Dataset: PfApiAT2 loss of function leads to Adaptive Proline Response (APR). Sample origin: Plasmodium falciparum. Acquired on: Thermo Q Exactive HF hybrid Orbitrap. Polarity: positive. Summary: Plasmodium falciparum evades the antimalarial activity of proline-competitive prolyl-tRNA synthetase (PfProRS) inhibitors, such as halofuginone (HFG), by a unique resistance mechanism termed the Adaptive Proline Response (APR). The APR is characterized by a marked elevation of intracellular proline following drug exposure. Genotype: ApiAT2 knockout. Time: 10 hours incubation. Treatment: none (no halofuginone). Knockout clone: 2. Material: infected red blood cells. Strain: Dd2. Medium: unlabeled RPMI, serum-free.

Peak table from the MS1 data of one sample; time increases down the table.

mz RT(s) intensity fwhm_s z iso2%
228.268 350 2.0e6 5 1 -
102.128 350 7.5e5 14 - -
244.263 350 7.4e5 10 - -
284.314 350 3.7e5 11 - -
317.156 350 3.6e5 4 - -
316.320 350 2.3e6 10 - -
163.133 350 1.5e6 12 - -
118.065 350 9.7e5 5 - -
330.300 350 5.9e5 6 1 -
340.393 350 5.9e5 4 1 -
286.273 350 2.6e5 6 - -
131.162 351 1.4e6 3 - -
372.243 351 3.3e5 4 1 -
636.423 351 7.1e5 3 1 9
83.060 351 3.2e5 18 - -
215.088 351 2.7e5 2 - -
124.087 351 2.7e6 12 - -
146.980 351 1.1e6 2 - -
593.442 351 7.6e5 4 2 -
634.407 351 6.5e5 3 1 -
317.324 351 4.3e5 12 - -
284.347 351 4.0e5 9 - -
760.583 351 3.9e5 2 - -
740.521 351 3.8e5 1 - -
137.046 351 3.6e5 1 - -
152.057 351 3.5e5 1 - -
719.540 351 3.1e5 1 - -
562.482 351 2.8e5 3 - -
330.336 353 2.3e6 5 1 -
87.055 353 3.3e5 30 - -
302.305 353 2.2e6 6 1 -
200.237 353 1.6e6 5 - -
388.253 353 1.5e6 6 - -
312.362 353 5.9e5 4 1 -
298.346 353 4.4e5 5 1 -
340.259 353 2.8e5 4 - -
430.388 353 1.2e6 5 1 -
744.552 354 5.2e5 1 1 -
760.582 354 4.8e5 1 - -
742.535 354 3.8e5 1 - -
766.534 354 2.9e5 6 - -
217.088 354 2.9e5 19 - -
164.136 354 2.7e5 4 - -
131.163 354 2.0e6 1 - -
121.966 354 9.1e5 4 - -
103.956 354 7.7e5 4 - -
608.392 354 1.4e6 4 - -
402.393 354 1.2e6 4 - -
400.378 354 1.1e6 5 1 -
353.935 354 3.4e5 5 - -
393.209 355 4.7e5 5 1 -
123.964 355 3.9e5 4 - -
403.397 355 3.3e5 4 - -
609.395 355 3.8e5 4 - -
216.259 355 3.5e5 4 - -
105.954 355 3.4e5 4 - -
112.051 356 2.6e6 1 - -
137.046 356 2.0e6 2 - -
616.175 356 1.5e6 1 1 -
338.341 356 3.1e5 1 - -
624.386 356 3.0e5 3 1 -
86.096 356 4.8e5 5 - -
160.023 356 3.5e5 108 - -
114.092 356 3.3e5 4 - -
231.170 356 2.9e5 6 - -
230.248 356 3.1e6 4 1 -
190.992 356 4.4e5 7 - -
579.426 356 3.7e5 3 2 -
535.335 356 3.3e5 2 2 -
772.583 357 6.6e5 3 1 -
621.415 357 4.1e5 4 1 -
770.567 357 3.2e5 3 1 -
187.218 357 9.3e5 6 - -
402.357 357 7.5e5 5 1 -
774.599 357 6.6e5 3 1 17
131.930 358 6.3e5 2 - -
141.958 358 2.9e6 2 - -
172.956 358 8.0e5 2 - -
98.512 358 5.5e5 2 - -
83.060 358 4.1e5 1 - -
113.964 358 3.6e5 2 - -
110.020 358 3.3e5 2 - -
594.376 358 2.6e5 3 - -
372.346 358 1.0e6 4 1 -
558.318 358 6.2e5 3 1 -
284.318 358 3.8e5 2 - -
214.079 358 3.6e5 16 - -
182.985 359 3.0e6 2 - -
184.986 359 5.8e5 2 - -
760.582 359 3.5e5 2 1 -
143.959 359 2.8e5 2 - -
284.346 359 2.7e5 4 - -
746.569 359 3.2e6 3 1 12
286.337 359 1.1e6 4 1 -
768.550 359 5.4e5 5 1 -
186.230 359 1.0e6 11 - -
217.154 359 9.0e5 5 - -
744.553 359 8.3e5 3 1 -
615.454 359 6.1e5 3 2 -
367.237 359 3.7e5 5 - -
